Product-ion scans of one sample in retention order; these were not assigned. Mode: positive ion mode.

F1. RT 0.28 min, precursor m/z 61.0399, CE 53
#m/z	intensité
50.313	18.1
55.169	18.1
61.040	100.0

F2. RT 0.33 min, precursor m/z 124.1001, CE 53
#m/z	intensité
59.068	26.6
77.091	100.0
88.862	25.6
92.003	89.1

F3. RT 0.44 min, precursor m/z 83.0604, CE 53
#m/z	intensité
59.319	35.4
83.061	100.0

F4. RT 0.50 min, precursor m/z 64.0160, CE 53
#m/z	intensité
50.081	47.4
52.906	47.2
57.990	51.0
64.018	100.0

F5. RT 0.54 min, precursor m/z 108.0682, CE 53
#m/z	intensité
60.944	28.3
63.000	100.0
72.081	39.4

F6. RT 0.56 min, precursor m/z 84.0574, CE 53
#m/z	intensité
50.905	29.2
56.050	100.0
58.055	38.8
80.870	34.4

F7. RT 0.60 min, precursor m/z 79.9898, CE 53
#m/z	intensité
55.031	95.8
60.555	92.9
63.827	94.5
64.738	99.8
70.684	100.0

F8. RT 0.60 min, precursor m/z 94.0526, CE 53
#m/z	intensité
51.203	93.5
51.912	81.6
58.206	85.3
59.025	88.1
60.739	92.0
68.830	88.8
70.252	100.0

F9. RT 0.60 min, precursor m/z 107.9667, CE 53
#m/z	intensité
63.000	100.0

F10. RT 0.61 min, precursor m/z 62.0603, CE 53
#m/z	intensité
62.060	100.0

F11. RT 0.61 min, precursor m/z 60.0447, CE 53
#m/z	intensité
60.045	7.7
60.081	100.0

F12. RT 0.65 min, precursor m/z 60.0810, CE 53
#m/z	intensité
60.045	7.6
60.081	100.0

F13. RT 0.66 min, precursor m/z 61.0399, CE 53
#m/z	intensité
61.040	93.3
61.078	16.8
61.084	100.0

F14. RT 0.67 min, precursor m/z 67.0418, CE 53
#m/z	intensité
55.656	100.0
59.076	96.4
59.291	95.2

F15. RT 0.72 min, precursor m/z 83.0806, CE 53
#m/z	intensité
82.669	53.3
83.061	100.0

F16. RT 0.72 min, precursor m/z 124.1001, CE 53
#m/z	intensité
77.091	100.0
92.003	47.5

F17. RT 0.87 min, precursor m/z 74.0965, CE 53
#m/z	intensité
55.324	5.0
74.097	100.0

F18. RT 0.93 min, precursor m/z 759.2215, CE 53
#m/z	intensité
84.905	26.8
92.005	100.0
329.869	32.5
455.311	34.9

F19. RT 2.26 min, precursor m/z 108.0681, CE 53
#m/z	intensité
54.974	46.3
59.078	47.4
63.000	100.0
99.993	48.1

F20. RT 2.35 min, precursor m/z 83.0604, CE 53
#m/z	intensité
64.562	39.9
83.061	100.0

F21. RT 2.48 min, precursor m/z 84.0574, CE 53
#m/z	intensité
51.018	42.0
56.050	100.0
73.968	44.2
75.084	47.2

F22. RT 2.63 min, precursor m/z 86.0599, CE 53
#m/z	intensité
58.066	2.1
86.060	100.0

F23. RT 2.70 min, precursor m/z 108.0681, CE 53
#m/z	intensité
63.000	100.0
92.003	49.7

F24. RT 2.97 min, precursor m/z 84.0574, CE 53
#m/z	intensité
56.050	100.0
61.944	33.4
68.881	47.1

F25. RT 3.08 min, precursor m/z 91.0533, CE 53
#m/z	intensité
53.078	12.6
71.069	11.9
73.078	13.8
73.084	100.0

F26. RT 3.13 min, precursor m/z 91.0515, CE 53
#m/z	intensité
53.178	12.4
62.987	13.6
64.828	15.7
73.084	100.0
74.241	15.0

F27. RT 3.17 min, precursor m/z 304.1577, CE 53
#m/z	intensité
58.065	24.8
65.039	12.5
91.054	100.0
212.237	8.1

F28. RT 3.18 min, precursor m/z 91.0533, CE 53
#m/z	intensité
51.340	79.5
52.019	100.0
61.436	83.8
71.816	81.6
74.453	79.6
80.920	95.0

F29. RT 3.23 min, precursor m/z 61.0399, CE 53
#m/z	intensité
61.040	100.0
61.084	0.9

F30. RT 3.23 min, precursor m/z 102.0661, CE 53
#m/z	intensité
61.040	100.0

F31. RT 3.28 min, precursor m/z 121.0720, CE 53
#m/z	intensité
61.040	100.0

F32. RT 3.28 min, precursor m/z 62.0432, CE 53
#m/z	intensité
62.037	63.3
62.043	100.0

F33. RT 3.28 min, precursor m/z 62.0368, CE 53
#m/z	intensité
55.364	1.7
62.037	100.0

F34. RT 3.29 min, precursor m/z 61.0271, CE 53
#m/z	intensité
61.040	100.0

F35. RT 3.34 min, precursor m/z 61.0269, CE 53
#m/z	intensité
61.040	100.0

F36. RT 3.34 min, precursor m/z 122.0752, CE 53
#m/z	intensité
61.040	100.0
62.037	42.4
62.043	59.7
75.076	4.4
79.054	2.3
105.070	5.1

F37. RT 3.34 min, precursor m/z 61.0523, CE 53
#m/z	intensité
61.040	100.0

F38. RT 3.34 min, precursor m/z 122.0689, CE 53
#m/z	intensité
61.040	100.0
62.037	38.1
62.043	54.7
75.076	4.2
92.003	2.2
105.070	5.4

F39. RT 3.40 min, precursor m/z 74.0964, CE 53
#m/z	intensité
59.234	2.9
74.097	100.0

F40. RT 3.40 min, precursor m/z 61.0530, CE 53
#m/z	intensité
61.040	100.0

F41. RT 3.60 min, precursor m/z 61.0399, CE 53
#m/z	intensité
61.040	100.0
61.084	3.0

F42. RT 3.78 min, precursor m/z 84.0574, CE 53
#m/z	intensité
53.003	50.1
56.050	100.0
78.107	43.3

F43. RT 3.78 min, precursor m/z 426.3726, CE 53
#m/z	intensité
79.054	4.7
91.054	6.0
92.002	5.4
132.081	4.9
146.096	3.3
215.807	3.2
240.175	3.8
258.185	7.5
410.340	3.4
426.373	100.0

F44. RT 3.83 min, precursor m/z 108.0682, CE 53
#m/z	intensité
58.433	24.1
63.000	100.0
76.759	26.2
93.841	25.7
100.470	28.9

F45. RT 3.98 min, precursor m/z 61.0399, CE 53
#m/z	intensité
53.233	1.1
61.040	100.0

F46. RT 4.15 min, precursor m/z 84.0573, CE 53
#m/z	intensité
53.003	74.9
56.050	100.0

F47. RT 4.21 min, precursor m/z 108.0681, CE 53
#m/z	intensité
63.000	100.0
74.039	25.8
91.999	65.0
92.005	98.4

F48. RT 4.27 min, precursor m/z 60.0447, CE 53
#m/z	intensité
54.082	7.7
60.045	100.0

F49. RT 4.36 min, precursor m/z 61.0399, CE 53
#m/z	intensité
50.380	1.9
56.712	1.7
57.531	1.8
61.040	100.0

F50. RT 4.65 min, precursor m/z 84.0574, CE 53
#m/z	intensité
51.060	37.1
56.050	100.0

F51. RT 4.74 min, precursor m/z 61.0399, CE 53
#m/z	intensité
61.040	100.0
61.084	12.1

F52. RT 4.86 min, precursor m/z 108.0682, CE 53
#m/z	intensité
50.755	23.2
53.268	20.9
57.101	21.0
63.000	100.0
83.673	25.2

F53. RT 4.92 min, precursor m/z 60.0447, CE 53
#m/z	intensité
60.045	8.7
60.081	100.0

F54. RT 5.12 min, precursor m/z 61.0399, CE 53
#m/z	intensité
61.040	100.0
61.084	10.9

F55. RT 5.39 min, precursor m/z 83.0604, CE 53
#m/z	intensité
55.607	36.7
67.373	32.4
72.204	31.0
77.199	36.5
83.060	100.0

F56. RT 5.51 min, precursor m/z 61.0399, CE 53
#m/z	intensité
52.454	2.4
54.679	2.6
61.040	100.0

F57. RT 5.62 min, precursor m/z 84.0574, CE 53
#m/z	intensité
56.050	100.0

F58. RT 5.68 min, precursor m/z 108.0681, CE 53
#m/z	intensité
63.000	100.0
72.898	28.6

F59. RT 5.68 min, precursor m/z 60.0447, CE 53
#m/z	intensité
55.892	5.0
60.045	100.0

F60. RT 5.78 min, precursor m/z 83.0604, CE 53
#m/z	intensité
56.050	100.0

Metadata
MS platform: Thermo Q Exactive Orbitrap
Study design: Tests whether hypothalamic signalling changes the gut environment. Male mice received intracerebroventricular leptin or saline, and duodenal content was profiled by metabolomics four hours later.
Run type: pooled QC
Run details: treatment group: Quality Control; material: Duodenum; sample source: Quality Control; chromatography: HILIC; Merck SeQuant ZIC-HILIC (150 x 2.1 mm, 5 µm)
Project: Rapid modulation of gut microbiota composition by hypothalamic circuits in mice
